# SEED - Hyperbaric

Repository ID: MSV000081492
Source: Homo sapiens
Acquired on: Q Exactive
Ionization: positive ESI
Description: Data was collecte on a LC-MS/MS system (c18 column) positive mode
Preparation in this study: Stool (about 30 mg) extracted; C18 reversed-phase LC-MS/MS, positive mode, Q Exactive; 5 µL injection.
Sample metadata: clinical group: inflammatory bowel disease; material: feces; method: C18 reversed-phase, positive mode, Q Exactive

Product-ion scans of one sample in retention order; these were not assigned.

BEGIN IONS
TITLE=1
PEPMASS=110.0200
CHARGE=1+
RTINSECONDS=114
87.0041 100
79.0180 18
96.0093 14
88.0232 14
56.9653 12
77.9988 6
88.0041 4
72.9373 3
86.0064 3
97.0094 3
70.0127 2
90.9476 2
END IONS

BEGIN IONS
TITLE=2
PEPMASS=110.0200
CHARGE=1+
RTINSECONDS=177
87.0041 100
96.0092 13
79.0180 12
88.0231 9
56.9652 8
77.9988 6
88.0042 4
86.0064 4
97.0095 3
72.9373 3
90.9477 2
END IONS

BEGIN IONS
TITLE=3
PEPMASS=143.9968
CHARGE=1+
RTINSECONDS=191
84.9598 100
79.0180 53
88.0232 36
102.9702 24
122.0192 24
120.9808 11
56.9652 9
70.0129 6
98.0963 4
120.0236 3
121.9662 2
97.0077 2
86.0966 2
END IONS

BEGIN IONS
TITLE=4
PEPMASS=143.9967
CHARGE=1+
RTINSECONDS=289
79.0180 100
88.0232 65
84.9598 57
102.9702 14
122.0192 13
56.9652 12
70.0128 11
121.9661 7
120.9808 7
98.0964 5
86.0966 4
97.0284 2
END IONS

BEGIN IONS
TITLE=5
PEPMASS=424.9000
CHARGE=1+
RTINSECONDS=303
90.9767 100
220.9346 55
288.9209 27
70.0656 3
417.1201 3
350.8477 3
178.1956 2
235.2835 2
181.2253 2
END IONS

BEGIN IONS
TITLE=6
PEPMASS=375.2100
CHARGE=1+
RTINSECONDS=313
375.2141 100
90.9767 12
195.0626 7
96.9731 3
83.0085 3
92.0322 3
END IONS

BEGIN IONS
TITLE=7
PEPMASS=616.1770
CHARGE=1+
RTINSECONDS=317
616.1771 100
557.1639 48
498.1502 13
558.1667 12
499.1539 3
89.0597 1
543.1474 1
END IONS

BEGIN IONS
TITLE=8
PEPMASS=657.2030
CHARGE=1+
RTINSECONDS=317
616.1768 100
557.1643 36
617.1808 20
558.1672 6
498.1505 4
END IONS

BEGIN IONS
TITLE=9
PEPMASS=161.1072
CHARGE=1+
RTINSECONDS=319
161.1072 100
84.9599 51
137.9870 10
138.0339 9
120.0553 9
102.9701 8
146.0837 7
116.9715 6
138.9862 5
132.0820 4
117.1372 4
78.0019 4
75.9016 4
END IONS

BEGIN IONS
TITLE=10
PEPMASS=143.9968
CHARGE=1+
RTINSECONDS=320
79.0181 100
88.0232 62
84.9598 35
121.9662 21
70.0128 14
56.9653 12
102.9703 9
122.0192 8
120.9809 5
98.0964 4
86.0966 4
62.9295 3
97.0284 3
END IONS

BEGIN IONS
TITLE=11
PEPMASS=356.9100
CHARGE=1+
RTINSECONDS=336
90.9767 100
220.9347 59
288.9216 19
END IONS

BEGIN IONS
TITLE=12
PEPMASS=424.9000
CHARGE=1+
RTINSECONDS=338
90.9766 100
220.9347 66
288.9220 33
END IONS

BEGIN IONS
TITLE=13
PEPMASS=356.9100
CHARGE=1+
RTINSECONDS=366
90.9767 100
220.9347 67
288.9218 19
158.9637 2
END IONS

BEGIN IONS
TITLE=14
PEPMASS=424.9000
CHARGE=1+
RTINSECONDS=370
90.9766 100
220.9348 69
288.9217 33
END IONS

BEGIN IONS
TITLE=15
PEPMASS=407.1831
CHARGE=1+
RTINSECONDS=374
407.1831 100
90.9764 31
135.0033 12
351.2394 8
81.0699 7
END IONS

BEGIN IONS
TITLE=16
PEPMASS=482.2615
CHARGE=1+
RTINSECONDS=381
421.2090 100
167.9795 76
482.2605 50
104.1070 24
124.9376 21
90.9767 19
422.2120 9
62.9821 9
64.9778 7
182.9792 3
86.0962 2
309.0481 2
340.2914 2
288.9196 2
408.9172 2
END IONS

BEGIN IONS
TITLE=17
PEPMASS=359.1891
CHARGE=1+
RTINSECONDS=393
341.1791 100
359.1901 18
342.1828 11
56.9652 8
90.9765 5
163.0753 3
209.0492 2
128.9855 2
END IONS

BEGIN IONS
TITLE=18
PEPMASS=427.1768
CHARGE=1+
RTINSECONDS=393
409.1671 100
341.1812 26
90.9768 24
371.1455 13
410.1691 9
310.8954 8
250.1027 7
74.9018 6
306.9981 6
152.1062 6
67.0264 5
END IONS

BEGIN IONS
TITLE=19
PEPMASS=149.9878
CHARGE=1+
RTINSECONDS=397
126.9720 100
67.9352 82
144.9826 61
140.9512 41
104.0528 16
128.0190 16
146.9746 16
87.0042 14
56.0500 11
51.9405 10
133.0319 9
103.9559 8
113.9636 7
68.9430 6
119.9510 6
68.9352 6
128.9512 6
85.9456 5
100.0245 5
121.0282 3
127.9728 3
105.0031 3
102.0549 3
61.0111 3
118.9430 2
121.9664 2
122.0194 2
86.0064 2
128.9633 2
105.0336 2
END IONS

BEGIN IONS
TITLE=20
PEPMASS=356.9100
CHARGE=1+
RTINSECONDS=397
90.9766 100
220.9347 54
288.9218 17
158.9642 2
END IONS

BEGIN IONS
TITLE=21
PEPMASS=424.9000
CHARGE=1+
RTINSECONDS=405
90.9766 100
220.9345 62
288.9210 32
END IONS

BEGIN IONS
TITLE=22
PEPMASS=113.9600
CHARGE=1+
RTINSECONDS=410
71.0294 100
72.9374 38
90.0007 25
99.0060 23
80.0345 23
90.9477 20
91.0007 20
100.0059 16
113.9639 6
62.0243 5
96.0808 4
108.9582 4
100.0242 4
68.0498 4
71.9404 2
END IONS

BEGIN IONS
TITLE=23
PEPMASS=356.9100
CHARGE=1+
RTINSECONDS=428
90.9766 100
220.9347 59
288.9213 19
158.9642 3
END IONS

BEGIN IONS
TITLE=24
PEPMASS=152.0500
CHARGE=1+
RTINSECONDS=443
88.0043 100
97.0095 65
152.0473 33
115.9641 24
100.0143 20
89.0020 19
111.0203 18
133.9745 15
98.0072 13
59.0734 12
138.9799 11
87.0042 11
58.0656 6
116.9724 5
117.9595 5
109.0193 4
113.9636 4
78.9990 4
106.0149 4
128.0193 4
112.0180 3
96.0092 3
END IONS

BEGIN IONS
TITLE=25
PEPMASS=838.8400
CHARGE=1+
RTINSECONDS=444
226.9517 100
158.9641 47
90.9765 41
362.9240 25
654.2000 7
239.0762 6
481.9460 6
198.1942 5
73.9574 5
END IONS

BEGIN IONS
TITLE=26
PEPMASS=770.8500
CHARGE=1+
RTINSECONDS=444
226.9517 100
158.9641 51
90.9766 42
362.9279 11
430.9165 7
362.1580 6
719.6296 6
250.1756 5
663.9106 5
234.7405 5
99.0171 4
73.0498 4
63.0064 4
52.9263 4
END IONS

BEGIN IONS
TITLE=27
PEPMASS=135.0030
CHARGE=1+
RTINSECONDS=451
91.0005 100
100.0060 57
121.9564 24
64.9277 24
123.9640 13
71.0296 12
99.0059 10
90.0008 9
102.0105 8
51.9406 7
121.9657 6
95.9149 6
107.0496 5
END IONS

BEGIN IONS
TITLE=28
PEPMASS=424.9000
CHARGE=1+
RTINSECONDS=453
90.9767 100
220.9349 63
288.9219 33
158.9646 3
365.1918 3
171.8874 2
END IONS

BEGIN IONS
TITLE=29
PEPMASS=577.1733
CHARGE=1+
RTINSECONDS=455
373.2112 100
90.9766 31
158.9638 18
374.2156 11
226.9517 8
236.9080 2
269.9733 2
327.8628 2
END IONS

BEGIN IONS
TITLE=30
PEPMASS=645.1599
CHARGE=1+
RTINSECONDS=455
373.2120 100
90.9767 56
226.9512 36
158.9642 29
374.2157 12
172.1980 7
277.9770 7
89.0596 7
217.1727 6
92.8885 5
50.9408 5
END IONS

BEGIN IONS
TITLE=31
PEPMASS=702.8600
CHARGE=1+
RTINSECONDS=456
226.9516 100
158.9640 55
90.9766 50
362.9270 11
613.5438 4
294.9382 3
361.6504 3
427.2558 3
123.9131 3
528.3436 3
559.9280 3
470.8687 3
END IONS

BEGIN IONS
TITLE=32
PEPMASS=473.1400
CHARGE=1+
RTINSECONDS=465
90.9765 100
64.9778 81
200.9528 64
325.2093 23
470.3653 7
413.4111 7
146.8763 6
297.0564 6
237.8616 5
END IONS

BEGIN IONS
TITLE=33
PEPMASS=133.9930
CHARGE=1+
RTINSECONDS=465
90.0007 100
99.0061 88
91.0005 50
89.0020 31
119.9572 30
100.0058 27
98.0073 23
64.9276 20
123.9641 18
108.0115 16
87.0998 15
101.0118 15
117.9595 9
121.9567 5
86.0966 4
51.9406 4
88.0217 3
80.9956 3
120.9650 3
118.9605 3
113.0168 3
105.0701 2
END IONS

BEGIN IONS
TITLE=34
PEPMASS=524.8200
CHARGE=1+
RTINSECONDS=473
184.8888 100
252.8760 75
320.8637 31
90.9766 7
109.8532 5
98.0476 5
196.9801 5
197.1343 5
END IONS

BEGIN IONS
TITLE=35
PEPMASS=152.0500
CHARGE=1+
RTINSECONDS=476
88.0043 100
97.0095 67
152.0472 40
115.9641 24
111.0203 19
100.0142 17
89.0020 15
133.9747 14
98.0072 13
59.0734 12
138.9800 9
87.0041 9
58.0656 7
106.0149 5
117.9594 5
78.9992 4
109.0193 4
116.9718 4
END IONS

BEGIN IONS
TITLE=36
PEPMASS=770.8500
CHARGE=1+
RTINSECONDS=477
226.9515 100
158.9640 56
90.9766 53
362.9274 14
294.9381 5
765.4680 4
673.4512 4
392.3729 4
147.9346 4
107.1059 4
111.9182 3
134.1596 3
85.0772 3
79.8830 3
END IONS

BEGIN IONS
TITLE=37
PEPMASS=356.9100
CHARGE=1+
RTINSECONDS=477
90.9766 100
220.9347 60
288.9218 26
309.8995 5
149.9204 3
92.8905 3
END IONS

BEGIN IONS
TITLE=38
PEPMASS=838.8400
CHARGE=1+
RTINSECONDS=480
226.9515 100
158.9641 48
90.9766 43
362.9263 10
388.7343 5
581.1641 5
666.1549 5
END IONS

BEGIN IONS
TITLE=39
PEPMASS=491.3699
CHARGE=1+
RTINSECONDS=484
491.3717 100
90.9766 35
82.9448 9
268.1420 7
158.9635 6
369.8842 6
101.9673 5
END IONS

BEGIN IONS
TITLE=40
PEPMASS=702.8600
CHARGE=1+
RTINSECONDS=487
226.9518 100
158.9641 56
90.9766 45
362.9268 6
574.4501 4
512.8295 4
512.6644 3
303.0921 3
89.9251 3
52.0282 3
END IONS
